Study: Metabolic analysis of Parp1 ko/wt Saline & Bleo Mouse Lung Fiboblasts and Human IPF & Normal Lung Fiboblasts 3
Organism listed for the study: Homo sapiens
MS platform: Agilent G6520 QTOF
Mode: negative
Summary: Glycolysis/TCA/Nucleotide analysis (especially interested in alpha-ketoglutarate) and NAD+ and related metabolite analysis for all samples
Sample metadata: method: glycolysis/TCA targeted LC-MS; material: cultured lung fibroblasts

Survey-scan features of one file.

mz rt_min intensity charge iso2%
982.316 26.95 7.1e2 - -
214.912 26.95 5.5e2 - -
259.814 26.95 5.5e2 - -
335.898 26.95 5.4e2 - -
331.915 26.95 4.8e2 - -
248.968 26.97 9.4e2 - -
1034.984 26.97 7.9e2 - -
186.972 26.98 9.1e2 - -
241.217 26.98 8.0e2 - -
339.027 26.98 4.6e2 - -
221.843 27.00 5.9e2 - -
459.307 27.00 5.2e2 - -
470.255 27.01 7.6e2 - -
607.378 27.01 5.6e2 - -
134.891 27.03 9.9e2 - -
447.270 27.03 5.4e2 - -
988.999 27.03 5.3e2 - -
607.386 27.03 5.0e2 - -
174.058 27.05 7.1e2 - -
515.287 27.05 5.8e2 - -
299.000 27.05 5.3e2 - -
257.818 27.06 9.5e2 - -
856.978 27.06 7.6e2 - -
969.004 27.06 5.5e2 - -
728.999 27.06 5.1e2 - -
513.289 27.08 6.2e2 - -
994.017 27.08 4.8e2 - -
635.353 27.10 7.3e2 - -
364.887 27.10 5.8e2 - -
325.016 27.11 6.7e2 - -
199.169 27.11 6.1e2 - -
505.276 27.11 4.8e2 - -
978.986 27.13 7.1e2 - -
259.923 27.13 6.0e2 - -
274.052 27.13 5.4e2 - -
176.981 27.13 4.8e2 - -
279.230 27.16 6.1e2 - -
416.266 27.16 5.4e2 - -
581.364 27.16 5.3e2 - -
227.202 27.18 9.3e2 - -
271.159 27.18 7.4e2 - -
663.343 27.18 7.0e2 - -
299.005 27.20 6.0e2 - -
263.053 27.20 5.6e2 - -
357.929 27.20 4.8e2 - -
253.214 27.21 9.0e2 - -
116.970 27.21 8.6e2 - -
116.999 27.21 5.4e2 - -
665.339 27.21 4.6e2 - -
661.370 27.23 6.8e2 - -
983.291 27.23 5.4e2 - -
274.055 27.23 5.0e2 - -
449.286 27.23 4.7e2 - -
309.174 27.25 7.2e2 - -
488.283 27.25 7.1e2 - -
209.067 27.25 6.7e2 - -
192.071 27.25 4.9e2 - -
312.170 27.26 1.0e3 - -
444.241 27.26 8.0e2 - -
513.295 27.26 7.1e2 - -
909.051 27.28 6.2e2 - -
581.958 27.28 6.1e2 - -
434.294 27.28 5.6e2 - -
351.219 27.30 1.0e3 - -
248.043 27.30 8.9e2 - -
709.940 27.30 5.3e2 - -
380.987 27.30 5.1e2 - -
269.247 27.30 4.9e2 - -
444.967 27.30 4.6e2 - -
255.822 27.31 8.7e2 - -
236.177 27.31 7.0e2 - -
423.090 27.31 5.8e2 - -
501.260 27.31 5.7e2 - -
461.292 27.31 5.4e2 - -
485.137 27.31 4.9e2 - -
663.349 27.33 6.4e2 1 -
211.932 27.33 6.3e2 - -
982.391 27.33 6.1e2 - -
444.235 27.33 6.0e2 - -
176.985 27.33 5.6e2 - -
208.070 27.35 9.0e2 - -
488.279 27.35 6.4e2 - -
339.032 27.35 5.8e2 - -
978.980 27.35 5.2e2 - -
865.999 27.35 4.7e2 - -
199.170 27.36 6.8e2 - -
116.967 27.36 6.6e2 - -
112.986 27.36 4.8e2 - -
257.240 27.38 7.9e2 - -
287.910 27.38 6.6e2 - -
299.004 27.40 6.9e2 - -
463.286 27.40 6.7e2 - -
255.373 27.40 6.4e2 - -
130.087 27.40 6.3e2 - -
253.018 27.40 5.4e2 - -
263.055 27.41 7.9e2 - -
982.542 27.43 4.8e2 - -
227.200 27.45 8.6e2 - -
116.973 27.45 6.0e2 - -
1007.995 27.45 5.6e2 - -
